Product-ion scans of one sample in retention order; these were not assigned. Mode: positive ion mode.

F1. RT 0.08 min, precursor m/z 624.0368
strong (>30%): 622.0287
medium (5-30%): 540.0062
weak (<5%): 477.9917 558.0198 624.0334

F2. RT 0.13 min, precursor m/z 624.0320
strong (>30%): 622.0291
medium (5-30%): 540.0055
weak (<5%): 393.9703 558.0175

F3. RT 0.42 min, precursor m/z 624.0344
strong (>30%): 622.0297
medium (5-30%): 477.9861 540.0064
weak (<5%): 558.0156

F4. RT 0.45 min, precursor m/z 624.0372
strong (>30%): 622.0289
medium (5-30%): 540.0050
weak (<5%): 477.9897 558.0184

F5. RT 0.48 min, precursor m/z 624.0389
strong (>30%): 622.0292
medium (5-30%): 540.0047
weak (<5%): 475.9952 477.9922

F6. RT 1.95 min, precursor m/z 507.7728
strong (>30%): 217.1177 314.1708
medium (5-30%): 195.1138 213.1222 218.1217 237.1184 266.1242 315.1736 328.1871 337.1941 342.1859 391.2072 399.7161 474.2136 476.2625 491.2395 498.7672 507.7750

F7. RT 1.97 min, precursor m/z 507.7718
strong (>30%): 217.1177 314.1711
medium (5-30%): 213.1240 266.1239 315.1749 328.6819 337.1938 342.1868 351.1947 363.1790 474.2093 476.2617 491.2373 498.7686
weak (<5%): 70.0667 126.0540 391.2038 507.7745

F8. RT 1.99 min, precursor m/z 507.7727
strong (>30%): 217.1177 314.1712
medium (5-30%): 70.0663 266.1241 296.1611 315.1734 328.1879 328.6808 337.1939 351.1906 363.1782 399.7177 474.2124 476.2618 491.2364 498.7688 507.7755
weak (<5%): 342.1848

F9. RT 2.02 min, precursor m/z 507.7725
strong (>30%): 217.1178 314.1710
medium (5-30%): 70.0664 266.1245 296.1600 315.1741 328.1873 328.6813 337.1920 342.1848 351.1901 363.1775 399.7166 473.2260 474.2109 476.2620 491.2371 498.7682

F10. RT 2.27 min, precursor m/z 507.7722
strong (>30%): 217.1180 314.1704
medium (5-30%): 70.0669 213.1225 266.1224 296.1601 315.1743 328.1891 328.6836 342.1839 351.1961 363.1763 399.7166 474.2130 476.2627 491.2359 498.7666 507.7750

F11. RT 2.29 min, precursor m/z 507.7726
strong (>30%): 217.1177 314.1704
medium (5-30%): 70.0661 266.1235 296.1599 315.1735 328.1864 337.1923 342.1859 351.1923 363.1776 399.7177 474.2116 476.2615 491.2374 498.7683
weak (<5%): 328.6824 400.2148

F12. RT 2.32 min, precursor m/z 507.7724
strong (>30%): 217.1172 314.1709
medium (5-30%): 70.0660 266.1244 296.1597 315.1745 328.1841 328.6831 337.1928 342.1874 351.1919 363.1774 392.1645 399.7184 473.2245 474.2112 476.2610 491.2334

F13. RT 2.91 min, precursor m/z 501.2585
strong (>30%): 230.1135
medium (5-30%): 86.0979 116.0712 133.0626 136.0752 213.0870 215.1405 231.1153 233.1287 301.1934 337.2234 338.2254 365.2154 366.2260 390.1844 476.2590 484.2952
weak (<5%): 252.1360

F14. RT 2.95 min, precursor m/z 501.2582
strong (>30%): 230.1125
medium (5-30%): 70.0666 120.0807 155.0812 213.0869 229.1566 231.1149 245.1276 261.1237 269.1637 337.2253 365.2200
weak (<5%): 133.0611 183.1490 233.1270 338.2303

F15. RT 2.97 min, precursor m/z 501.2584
strong (>30%): 230.1132
medium (5-30%): 70.0653 133.0596 155.0833 213.0864 231.1155 252.1342 261.1228 337.2239 365.2195 408.1907
weak (<5%): 183.1495 217.1337 233.1277

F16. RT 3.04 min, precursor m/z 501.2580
strong (>30%): 230.1129
medium (5-30%): 70.0669 133.0596 213.0859 231.1153 252.1339 337.2235 365.2171
weak (<5%): 183.1492 229.1534 261.1226

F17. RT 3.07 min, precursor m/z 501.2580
strong (>30%): 230.1131
medium (5-30%): 70.0668 133.0606 213.0867 231.1166 337.2242 365.2181
weak (<5%): 155.0812 183.1496 229.1535 408.1899

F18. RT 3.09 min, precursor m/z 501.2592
strong (>30%): 230.1129
medium (5-30%): 70.0661 183.1482 213.0865 231.1159 337.2225 365.2181
weak (<5%): 261.1229

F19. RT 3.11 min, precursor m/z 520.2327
strong (>30%): 475.7269 511.7187 512.2203 520.2326
medium (5-30%): 136.0754 381.6823 391.6802 392.1873 430.1904 454.2065 463.2151 463.7177 476.2312 476.7289 512.7217 513.2368 513.7181
weak (<5%): 431.1927

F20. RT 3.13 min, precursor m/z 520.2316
strong (>30%): 475.7292 476.2295 511.7206 512.2205 520.2315
medium (5-30%): 136.0752 391.6855 394.1945 394.7009 430.1958 430.6909 439.7000 454.2137 463.2177 463.7128 476.7315 512.7249 514.7314

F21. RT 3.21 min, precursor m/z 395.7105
strong (>30%): 70.0668 120.0808 136.0744 155.0813 217.1341 229.1540 233.1279 245.1303 261.1215 318.1474 383.2270
medium (5-30%): 127.0855 183.1486 218.1359 262.1261 287.1799 290.1507 302.1494

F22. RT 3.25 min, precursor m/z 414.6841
strong (>30%): 86.0967 136.0752 333.1557 358.1432 414.6833
medium (5-30%): 70.0677 137.0783 213.1200 245.1269 285.1272 314.1505 333.6586 333.9913 334.1591 335.1473 350.1325 359.1454 406.1806

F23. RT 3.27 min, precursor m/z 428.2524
strong (>30%): 70.0664 263.1384 296.1955 298.1767 360.1924 397.2440
medium (5-30%): 169.1340 171.1131 197.1286 199.1086 264.1439 280.1646 297.1894 361.1957 369.2501 379.2304 395.2650 398.2487

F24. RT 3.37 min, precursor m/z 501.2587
strong (>30%): 230.1129
medium (5-30%): 115.0929 139.0325 183.1477 213.0882 217.1193 227.1063 229.1561 231.1146 261.1228 337.2211 338.2216 419.2198 433.1774 451.2064 476.2551 485.0424 499.2711

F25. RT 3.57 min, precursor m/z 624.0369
strong (>30%): 622.0290
medium (5-30%): 540.0056
weak (<5%): 477.9906

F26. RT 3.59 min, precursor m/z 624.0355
strong (>30%): 622.0294
medium (5-30%): 540.0050

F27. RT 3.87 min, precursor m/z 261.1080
strong (>30%): 98.9755
medium (5-30%): 74.9321 84.9584 102.9680 108.0136 130.0689 140.9865 145.0080 158.9373 164.0268 171.1018 175.0646 179.9680 188.0703 198.9842 200.9285 201.0602 227.1152

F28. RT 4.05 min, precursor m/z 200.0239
strong (>30%): 98.9755
medium (5-30%): 70.0670 72.9384 81.9601 85.9535 96.0830 99.0906 99.9813 101.0181 106.0640 122.9474 132.9586 141.0577 142.9545 145.0078 158.9653 169.0740 180.0653

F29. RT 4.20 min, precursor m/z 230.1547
strong (>30%): 98.9753 159.0676 172.0764 184.0762 230.1523
medium (5-30%): 81.9622 84.9607 124.0869 131.0728 143.0916 144.0538 149.9458 154.0686 160.0747 173.0772 178.0787 185.0796 198.0934

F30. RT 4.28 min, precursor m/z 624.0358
strong (>30%): 622.0289
medium (5-30%): 540.0060
weak (<5%): 477.9888 558.0152

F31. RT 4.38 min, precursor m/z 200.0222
strong (>30%): 98.9759
medium (5-30%): 70.9608 72.9382 80.9492 84.9612 98.0637 99.0077 99.9781 113.9675 116.9839 122.9512 137.0551 138.9547 142.9544 168.0676 169.0771 179.0560 197.0688

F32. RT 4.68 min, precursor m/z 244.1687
strong (>30%): 159.0680 172.0754 184.0756 244.1693
medium (5-30%): 130.0647 160.0721 173.0814 185.0814 242.1540
weak (<5%): 158.0607 168.0806

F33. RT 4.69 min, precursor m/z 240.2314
strong (>30%): 159.0677 184.0754
medium (5-30%): 160.0723 168.0807 172.0752 185.0816
weak (<5%): 130.0656 173.0817

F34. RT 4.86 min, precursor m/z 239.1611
strong (>30%): 98.9764 159.0688 172.0762
medium (5-30%): 116.9855 120.0462 130.0647 168.0818 184.0745 185.0813 186.0914

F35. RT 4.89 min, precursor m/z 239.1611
strong (>30%): 98.9757 159.0682 172.0758
medium (5-30%): 120.0457 130.0640 158.0614 160.0756 184.0756 185.0820 186.0884
weak (<5%): 83.0116 116.9879 120.0842 183.0650

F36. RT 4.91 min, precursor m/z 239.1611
strong (>30%): 98.9762 159.0679 172.0755
medium (5-30%): 121.0991 130.0658 145.0514 158.0594 160.0743 168.0810 184.0765 186.0923
weak (<5%): 185.0835

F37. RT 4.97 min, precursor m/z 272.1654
strong (>30%): 272.1629
medium (5-30%): 99.9870 152.9444 158.0114 159.0689 174.0428 185.0829 188.0694 193.9724 195.0758 254.2477
weak (<5%): 70.0670 185.0172 186.0851 198.0886 211.0644 214.1842 216.1363

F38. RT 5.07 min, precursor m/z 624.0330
strong (>30%): 622.0302
medium (5-30%): 540.0069 558.0193

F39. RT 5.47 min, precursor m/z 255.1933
strong (>30%): 175.0624
medium (5-30%): 98.9770 146.0603 147.0679 174.0568 186.0541 188.0690
weak (<5%): 84.0860 116.9861 119.0726

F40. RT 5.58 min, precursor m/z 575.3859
strong (>30%): 288.1955
medium (5-30%): 289.1984 307.1913
weak (<5%): 294.1833 306.1772 319.1268

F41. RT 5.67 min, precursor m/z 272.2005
strong (>30%): 159.0677 172.0752 184.0753 185.0818 270.1851 272.2002
medium (5-30%): 160.0730 168.0800 173.0814 186.0897
weak (<5%): 158.0600 198.0919

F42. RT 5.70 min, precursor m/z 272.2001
strong (>30%): 159.0682 172.0749 184.0749 272.2004
medium (5-30%): 160.0731 168.0809 173.0803 185.0828 186.0911 270.1850
weak (<5%): 198.0920

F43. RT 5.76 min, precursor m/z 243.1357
strong (>30%): 98.9766
medium (5-30%): 84.9608 102.9674 116.9846 119.0875 131.0008 140.0462 140.9492 140.9834 144.0710 145.1028 146.0582 151.0081 159.0446 160.9901 175.0682 186.0316 203.0344

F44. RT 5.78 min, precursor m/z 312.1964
strong (>30%): 158.0602 159.0701 184.0759 185.0816 312.1955
medium (5-30%): 129.0679 130.0681 144.0468 156.0827 170.0635 174.0525 183.0677 188.0714 196.0763 198.0895 210.0909 224.1082 296.3302

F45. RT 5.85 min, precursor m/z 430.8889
strong (>30%): 98.9844
medium (5-30%): 85.1046 101.0578 129.0210 145.0173 146.9817 147.0836 208.9554 210.9504 211.0648 284.1300 295.2010 311.1630 318.0847 320.9172 321.1431 330.1359 369.1384

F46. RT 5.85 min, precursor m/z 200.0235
strong (>30%): 98.9754
medium (5-30%): 72.9401 84.0824 84.9600 96.9367 102.9679 105.0752 108.0529 116.9922 119.0618 121.0995 139.0715 142.9534 156.9981 165.0566 168.0677 169.0793 173.9951

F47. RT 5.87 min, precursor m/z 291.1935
strong (>30%): 159.0679 210.0895 288.1979
medium (5-30%): 130.0649 137.0600 144.0444 145.0512 158.0585 162.0520 172.0769 175.0633 183.0676 184.0754 186.0906 196.0738 198.0921 224.1051 289.2004

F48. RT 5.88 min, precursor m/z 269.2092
strong (>30%): 159.0680 172.0755 184.0753 185.0828
medium (5-30%): 160.0738 168.0800 173.0795 186.0904

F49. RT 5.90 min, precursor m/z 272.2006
strong (>30%): 159.0681 172.0752 184.0759 272.2010
medium (5-30%): 146.0608 158.0617 160.0711 173.0806 175.0618 185.0818 186.0900 270.1852
weak (<5%): 168.0814

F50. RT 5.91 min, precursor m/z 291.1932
strong (>30%): 159.0681 288.1960
medium (5-30%): 136.9317 147.0326 149.0260 158.0597 160.0793 172.0760 175.0643 183.0693 184.0721 186.0912 196.0775 198.0914 201.0803 210.0943 224.1047 289.1960

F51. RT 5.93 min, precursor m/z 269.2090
strong (>30%): 159.0680 172.0753 184.0747 185.0827
medium (5-30%): 98.9741 98.9882 130.0669 160.0722 168.0802 173.0815 186.0905 198.0891
weak (<5%): 161.0821 174.0857 186.0550

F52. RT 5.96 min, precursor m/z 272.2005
strong (>30%): 159.0688 172.0750 184.0756 185.0819 270.1837 272.2011
medium (5-30%): 98.9757 99.9884 110.0288 130.0647 158.0888 160.0724 168.0801 173.0852 175.0620 186.0909 198.0898
weak (<5%): 174.0835

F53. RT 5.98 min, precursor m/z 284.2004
strong (>30%): 159.0688 172.0760 184.0756 185.0816 284.2012
medium (5-30%): 146.0598 158.0592 160.0732 168.0812 170.0612 173.0797 174.0558 175.0624 186.0552 186.0897 188.0719 198.0918 200.1055

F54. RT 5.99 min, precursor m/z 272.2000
strong (>30%): 159.0681 184.0751 272.2014
medium (5-30%): 98.9920 131.0684 146.0599 147.0694 160.0738 168.0791 169.0836 172.0752 173.0812 175.0618 185.0830 186.0922 198.0947 202.0916 270.1850

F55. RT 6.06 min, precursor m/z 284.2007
strong (>30%): 159.0678 172.0752 184.0752 185.0822 284.2013
medium (5-30%): 160.0745 168.0803 173.0808 175.0625 186.0897 198.0909
weak (<5%): 188.0723

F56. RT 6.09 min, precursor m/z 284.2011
strong (>30%): 159.0705 172.0775 175.0635 184.0758 185.0827 284.2012
medium (5-30%): 99.0858 146.0617 147.0654 158.0621 166.0328 168.0823 173.0798 186.0543 186.0889 188.0709 189.0778 198.0938

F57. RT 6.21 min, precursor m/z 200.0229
strong (>30%): 98.9755
medium (5-30%): 84.9753 91.0570 100.9423 100.9753 101.9516 116.9859 120.9173 121.0489 121.0768 122.9478 128.0587 132.9594 141.0260 157.1087 161.0970 169.0763 189.0584

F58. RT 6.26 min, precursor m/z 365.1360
strong (>30%): 105.0004 324.3271
medium (5-30%): 86.1022 95.0871 97.1026 151.0120 157.0820 176.9838 184.8329 365.1354
weak (<5%): 58.0739 84.9607 141.9190 159.0306 165.0384 203.0502 203.0947 258.9405

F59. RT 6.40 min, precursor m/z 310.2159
strong (>30%): 159.0677 172.0748 184.0758 196.0751 210.0918 310.2163
medium (5-30%): 91.0563 149.0262 156.0799 160.0721 173.0807 183.0690 185.0792 197.0839 198.0911 211.0950 212.1068 224.1080

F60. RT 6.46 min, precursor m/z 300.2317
strong (>30%): 159.0677 300.2317
medium (5-30%): 160.0725 172.0751 184.0751 185.0819 298.2162
weak (<5%): 168.0803 173.0808 186.0901

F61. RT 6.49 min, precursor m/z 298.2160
strong (>30%): 159.0680 172.0753 184.0752 185.0823 298.2158
medium (5-30%): 160.0731 168.0813 173.0815 186.0891 198.0906

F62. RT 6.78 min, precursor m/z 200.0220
strong (>30%): 98.9753
medium (5-30%): 70.9632 72.9383 73.0485 74.9321 84.9593 91.0549 97.9920 113.9658 115.0556 116.9853 119.0633 120.9526 156.0603 169.0774
weak (<5%): 129.0459 132.9593 132.9757

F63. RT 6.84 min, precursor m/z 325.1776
strong (>30%): 159.0678 160.9922 172.0747 184.0742 186.2222
medium (5-30%): 98.9827 101.9508 110.9804 111.0815 117.9971 118.0623 152.9995 185.0792 211.0415 223.9799 226.1232 227.1012 247.9409

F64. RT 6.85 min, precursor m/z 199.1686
strong (>30%): 98.9759
medium (5-30%): 72.9382 77.0401 84.9594 97.9919 101.9522 110.9554 116.9859 118.9654 120.9154 120.9555 128.0122 132.9586 142.9552 168.0740 169.0753 170.0963 179.0579

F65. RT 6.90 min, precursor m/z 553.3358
strong (>30%): 211.1309 357.1897 553.3389
medium (5-30%): 80.9519 129.0547 169.0459 187.0602 196.9737 199.1332 213.1121 283.9758 313.1972 331.2132 357.0579 358.2783 407.2810 408.2773 550.6401

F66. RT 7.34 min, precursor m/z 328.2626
strong (>30%): 159.0675 328.2626
medium (5-30%): 172.0757 184.0755 185.0821 186.0931 326.2466
weak (<5%): 98.9882 158.0612 160.0715 168.0798 173.0823 187.0926 198.0903 214.1211 242.1544

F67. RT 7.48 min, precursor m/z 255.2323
strong (>30%): 175.0623
medium (5-30%): 81.0702 95.0878 97.9966 98.9741 105.0326 131.0023 146.0607 147.0685 159.0706 176.0694 186.0554 188.0683 189.0838
weak (<5%): 118.0667 130.0662 172.0755 201.0803

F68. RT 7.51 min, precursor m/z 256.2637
strong (>30%): 175.0627
medium (5-30%): 98.9742 146.0599 147.0679 174.0548 176.0689 186.0577 188.0720 256.2619
weak (<5%): 189.0794

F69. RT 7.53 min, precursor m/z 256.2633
strong (>30%): 175.0626
medium (5-30%): 98.9754 118.0679 146.0597 147.0684 176.0662 186.0534 188.0709 189.0797 256.2630
weak (<5%): 97.9937 104.0513 133.0536

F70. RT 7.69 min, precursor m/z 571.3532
strong (>30%): 313.0975 339.1080 411.2079 465.2559 553.3433 554.3477
medium (5-30%): 300.0932 314.1053 329.0912 410.1963 412.2097 424.2138 437.2215 438.2310 451.2445 535.3308 536.3400 571.3613

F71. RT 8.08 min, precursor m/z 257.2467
strong (>30%): 175.0623
medium (5-30%): 146.0598 147.0685 176.0640 186.0548 188.0699 189.0748
weak (<5%): 159.0679

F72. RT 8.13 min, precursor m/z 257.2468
strong (>30%): 175.0621
medium (5-30%): 146.0606 147.0671 161.0488 176.0669 186.0546 188.0706 189.0774
weak (<5%): 130.0636 190.0853

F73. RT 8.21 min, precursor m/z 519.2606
strong (>30%): 519.2606
medium (5-30%): 307.1101 363.1717
weak (<5%): 107.0489 125.0972 135.0006 175.0848 201.1497 223.0247 251.0488 257.1503 308.1134 417.8330 419.2402 420.2438 475.2955 509.5176 517.3815

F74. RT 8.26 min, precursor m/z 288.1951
strong (>30%): 175.0627 186.0551 188.0710 286.1823 288.1936
medium (5-30%): 92.0687 146.0604 147.0699 159.0704 161.0461 176.0661 177.0718 187.0556 189.0764 202.0855 285.2978
weak (<5%): 147.0532 207.0470

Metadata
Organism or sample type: Pseudomonas aeruginosa
MS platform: maXis
Study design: Example dataset for a feature-based molecular networking protocol for metabolite annotation, using LC-MS/MS data from Pseudomonas aeruginosa PA14.
Method: Bruker maXis LC-MS/MS
Strain: PA14
Study: MIMB Feature Based Molecular Networking for Metabolite Annotation Sample Data
MassIVE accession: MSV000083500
